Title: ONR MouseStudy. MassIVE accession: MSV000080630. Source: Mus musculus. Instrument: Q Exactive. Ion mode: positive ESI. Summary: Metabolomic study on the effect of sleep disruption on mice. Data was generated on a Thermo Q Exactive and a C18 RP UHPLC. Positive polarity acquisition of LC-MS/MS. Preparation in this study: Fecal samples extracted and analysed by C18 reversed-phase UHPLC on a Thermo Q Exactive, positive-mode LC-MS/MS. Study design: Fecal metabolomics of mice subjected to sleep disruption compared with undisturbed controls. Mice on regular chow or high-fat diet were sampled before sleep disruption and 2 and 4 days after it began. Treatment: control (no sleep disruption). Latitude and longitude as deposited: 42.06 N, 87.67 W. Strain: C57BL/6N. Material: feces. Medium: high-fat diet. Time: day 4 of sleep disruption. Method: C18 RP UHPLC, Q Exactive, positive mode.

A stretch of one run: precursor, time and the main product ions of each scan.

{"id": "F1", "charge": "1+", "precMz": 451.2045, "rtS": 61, "masses": [71.876, 75.050, 82.886, 154.848, 197.944, 289.153, 331.162, 332.165, 345.059, 411.026, 451.204], "heights": [6, 5, 6, 7, 6, 13, 100, 10, 7, 6, 50]}

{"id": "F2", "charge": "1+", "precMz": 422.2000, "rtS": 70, "masses": [59.903, 70.065, 86.097, 136.153, 209.090, 210.088, 212.257, 331.161, 401.151, 405.176, 411.818, 422.200], "heights": [5, 8, 14, 6, 8, 6, 6, 8, 7, 10, 7, 100]}

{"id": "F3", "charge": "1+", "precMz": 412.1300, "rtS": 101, "masses": [79.054, 81.070, 107.049, 125.060, 126.022, 127.075, 135.044, 153.055, 178.086, 232.064, 260.059, 278.069, 296.079, 297.081, 321.087], "heights": [4, 5, 20, 7, 100, 5, 16, 16, 4, 20, 21, 33, 61, 7, 5]}

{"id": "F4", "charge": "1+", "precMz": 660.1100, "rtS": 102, "masses": [65.026, 86.097, 155.942, 264.018, 279.871, 282.028, 375.905, 453.060, 454.061], "heights": [6, 9, 7, 76, 7, 100, 8, 99, 13]}

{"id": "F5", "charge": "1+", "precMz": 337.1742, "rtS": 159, "masses": [124.076, 136.076, 164.071, 165.074, 182.081, 183.085], "heights": [11, 10, 100, 10, 89, 10]}

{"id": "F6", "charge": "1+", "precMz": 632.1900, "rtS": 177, "masses": [72.081, 86.097, 126.022, 148.004, 173.129, 393.240, 411.251, 518.251, 534.220, 535.223, 536.266, 552.232], "heights": [5, 5, 5, 12, 5, 6, 7, 6, 100, 34, 14, 13]}

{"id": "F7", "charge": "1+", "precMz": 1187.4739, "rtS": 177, "masses": [91.927, 126.022, 199.148, 208.064, 209.133, 211.148, 225.164, 227.143, 229.159, 235.148, 243.174, 253.158, 317.226, 335.237, 336.240, 353.248, 378.174, 460.251, 461.255, 478.262, 479.264, 496.273, 514.282, 515.286], "heights": [4, 50, 7, 38, 7, 5, 5, 15, 7, 10, 6, 16, 25, 94, 20, 21, 6, 67, 13, 100, 22, 18, 25, 5]}

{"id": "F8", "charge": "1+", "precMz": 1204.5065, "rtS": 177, "masses": [126.022, 208.064, 227.143, 229.159, 235.147, 253.158, 317.227, 318.229, 335.237, 336.239, 353.247, 378.173, 460.252, 461.255, 478.262, 479.266, 496.272, 514.284, 515.284, 531.310, 532.313], "heights": [34, 31, 12, 5, 7, 13, 18, 5, 93, 19, 17, 5, 65, 14, 100, 25, 17, 31, 7, 22, 7]}

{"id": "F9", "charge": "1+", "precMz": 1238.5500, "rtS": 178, "masses": [126.022, 208.064, 227.143, 321.295, 335.237, 336.242, 353.247, 460.252, 461.253, 478.263, 479.266, 496.273, 514.286, 531.309, 532.308, 1189.326], "heights": [28, 9, 4, 4, 60, 7, 6, 41, 9, 100, 22, 9, 32, 31, 6, 5]}

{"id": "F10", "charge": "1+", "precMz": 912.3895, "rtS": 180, "masses": [126.022, 148.004, 148.076, 159.117, 166.086, 185.133, 199.148, 208.064, 209.133, 213.164, 227.143, 227.180, 241.195, 273.160, 319.166, 319.241, 320.246, 335.236, 336.241, 337.252, 338.255, 395.256, 460.252, 462.267, 463.271, 464.269, 478.262, 480.278, 481.281, 498.288, 499.291, 516.296, 517.302, 520.274, 533.324, 536.262], "heights": [50, 14, 7, 6, 10, 5, 10, 16, 17, 9, 14, 6, 5, 5, 14, 22, 8, 9, 5, 57, 15, 6, 6, 100, 33, 11, 8, 32, 11, 25, 8, 8, 5, 8, 6, 5]}

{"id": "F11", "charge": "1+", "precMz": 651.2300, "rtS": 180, "masses": [72.081, 86.097, 250.144, 267.170, 518.225, 535.221, 536.235, 537.238], "heights": [7, 4, 10, 14, 8, 5, 100, 31]}

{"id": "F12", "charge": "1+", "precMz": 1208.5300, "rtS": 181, "masses": [126.022, 159.117, 199.148, 208.064, 209.132, 213.164, 227.143, 227.178, 319.242, 320.246, 337.252, 338.256, 462.267, 463.270, 480.277, 481.280, 498.289, 499.292, 516.298], "heights": [31, 5, 6, 12, 11, 6, 14, 4, 21, 4, 47, 9, 100, 22, 29, 8, 17, 4, 6]}

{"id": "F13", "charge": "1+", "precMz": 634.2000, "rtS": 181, "masses": [126.022, 148.004, 337.252, 395.256, 462.267, 484.249, 500.216, 502.260, 518.225, 520.269, 536.235, 537.239, 538.284], "heights": [5, 31, 5, 12, 8, 6, 7, 8, 9, 22, 100, 33, 5]}

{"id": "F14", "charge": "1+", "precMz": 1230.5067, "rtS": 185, "masses": [126.021, 148.004, 159.117, 213.164, 227.143, 319.242, 337.253, 338.255, 395.256, 396.259, 403.325, 409.320, 413.266, 462.266, 463.270, 464.268, 480.275, 481.864, 484.248, 485.254, 498.286, 500.214, 501.219, 502.263, 518.229, 520.270, 521.271, 536.237, 538.280, 539.285, 562.224, 609.857, 927.024], "heights": [24, 100, 5, 6, 8, 8, 27, 8, 50, 7, 4, 4, 6, 43, 16, 5, 16, 4, 31, 6, 6, 60, 25, 34, 5, 74, 17, 15, 31, 5, 5, 4, 4]}

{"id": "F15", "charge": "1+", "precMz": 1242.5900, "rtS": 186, "masses": [126.022, 208.064, 209.133, 227.143, 319.243, 337.253, 338.256, 462.268, 463.270, 480.279, 481.277, 498.289, 533.327], "heights": [20, 11, 9, 10, 17, 44, 5, 100, 21, 37, 4, 22, 4]}

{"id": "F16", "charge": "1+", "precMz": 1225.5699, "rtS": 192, "masses": [91.926, 107.016, 126.022, 208.064, 209.133, 215.261, 227.144, 237.207, 319.243, 337.254, 343.166, 370.735, 462.269, 463.268, 480.276, 481.276, 492.289, 498.287, 550.086, 797.268], "heights": [5, 6, 34, 13, 8, 6, 7, 6, 11, 53, 33, 7, 100, 28, 47, 10, 7, 9, 6, 7]}

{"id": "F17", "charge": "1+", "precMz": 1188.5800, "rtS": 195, "masses": [343.166, 344.173, 345.176, 468.248, 469.255, 591.317, 592.321, 593.333, 594.336], "heights": [62, 100, 19, 13, 10, 7, 7, 54, 19]}

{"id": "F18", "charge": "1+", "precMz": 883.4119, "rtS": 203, "masses": [72.081, 137.060, 169.097, 201.054, 250.143, 256.061, 267.170, 291.064, 298.107, 315.133, 323.091, 324.095, 422.160, 439.187, 440.187, 493.197, 589.256, 617.250, 618.257], "heights": [15, 22, 5, 16, 11, 14, 5, 13, 15, 20, 100, 18, 15, 21, 5, 4, 7, 18, 5]}

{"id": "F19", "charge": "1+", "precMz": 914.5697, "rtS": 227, "masses": [159.117, 337.253, 355.264, 356.266, 373.274, 374.277, 391.284, 408.311], "heights": [5, 4, 57, 11, 100, 23, 5, 7]}

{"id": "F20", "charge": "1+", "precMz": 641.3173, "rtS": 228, "masses": [124.076, 148.075, 162.091, 180.102, 181.106, 206.081, 208.097, 216.102, 262.107, 280.118, 290.101, 293.149, 301.154, 303.170, 304.173, 308.112, 309.117, 393.166, 398.208, 399.209, 429.166, 516.234], "heights": [15, 4, 8, 100, 8, 14, 9, 4, 7, 9, 7, 4, 11, 37, 6, 39, 4, 5, 21, 4, 9, 6]}

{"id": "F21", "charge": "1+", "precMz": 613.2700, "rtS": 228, "masses": [126.022, 159.117, 180.102, 181.105, 199.148, 208.064, 209.133, 213.164, 227.144, 305.186, 319.242, 320.246, 337.252, 338.256, 462.267, 463.270, 480.278, 481.281, 498.288, 516.301], "heights": [28, 5, 100, 16, 5, 8, 10, 5, 9, 5, 14, 4, 31, 8, 66, 22, 27, 7, 13, 5]}

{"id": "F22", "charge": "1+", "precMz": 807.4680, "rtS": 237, "masses": [195.099, 235.131, 281.082, 299.092, 299.198, 301.213, 302.217, 317.210, 319.224, 320.228, 335.219, 399.182, 400.185], "heights": [55, 18, 5, 10, 4, 81, 13, 21, 98, 16, 23, 100, 20]}

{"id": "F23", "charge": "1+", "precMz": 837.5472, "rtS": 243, "masses": [429.261, 430.265, 431.277, 432.280], "heights": [100, 30, 38, 8]}

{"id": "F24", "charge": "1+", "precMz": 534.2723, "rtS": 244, "masses": [411.219, 429.230, 430.233, 447.242, 448.245, 465.252, 466.256, 483.263, 493.248, 494.250, 511.258, 512.260], "heights": [6, 14, 4, 46, 12, 100, 29, 7, 15, 5, 14, 4]}

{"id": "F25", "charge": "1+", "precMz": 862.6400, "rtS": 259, "masses": [453.258, 454.353, 455.359], "heights": [16, 100, 26]}

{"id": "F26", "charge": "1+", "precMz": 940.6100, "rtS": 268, "masses": [159.118, 397.310, 398.312, 415.321, 416.326, 450.357, 451.360], "heights": [4, 92, 23, 100, 29, 20, 4]}

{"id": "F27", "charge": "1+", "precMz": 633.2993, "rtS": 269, "masses": [140.068, 180.102, 222.044, 224.059, 240.054, 254.071, 329.117, 330.123, 331.134, 347.128, 348.131, 349.144, 350.147, 359.127, 365.140, 367.155, 454.201, 508.213, 509.214, 633.293], "heights": [13, 15, 6, 14, 9, 4, 27, 7, 7, 100, 27, 52, 13, 18, 17, 16, 10, 20, 8, 21]}

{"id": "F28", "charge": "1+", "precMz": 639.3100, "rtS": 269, "masses": [126.022, 180.102, 211.058, 212.066, 224.066, 225.069, 303.169, 313.151, 314.155, 315.168, 335.134, 336.137, 337.151, 347.134, 348.137, 506.330, 639.315], "heights": [4, 34, 5, 26, 100, 15, 11, 16, 4, 11, 79, 29, 22, 26, 11, 13, 14]}

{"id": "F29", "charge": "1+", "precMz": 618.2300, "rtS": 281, "masses": [59.050, 95.085, 98.979, 140.068, 148.004, 395.256, 484.247, 485.254, 502.264, 503.264, 520.269, 595.938], "heights": [19, 5, 4, 5, 100, 33, 19, 5, 17, 5, 22, 6]}

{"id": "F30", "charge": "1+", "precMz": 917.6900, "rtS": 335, "masses": [321.278, 470.337, 471.340], "heights": [26, 100, 24]}
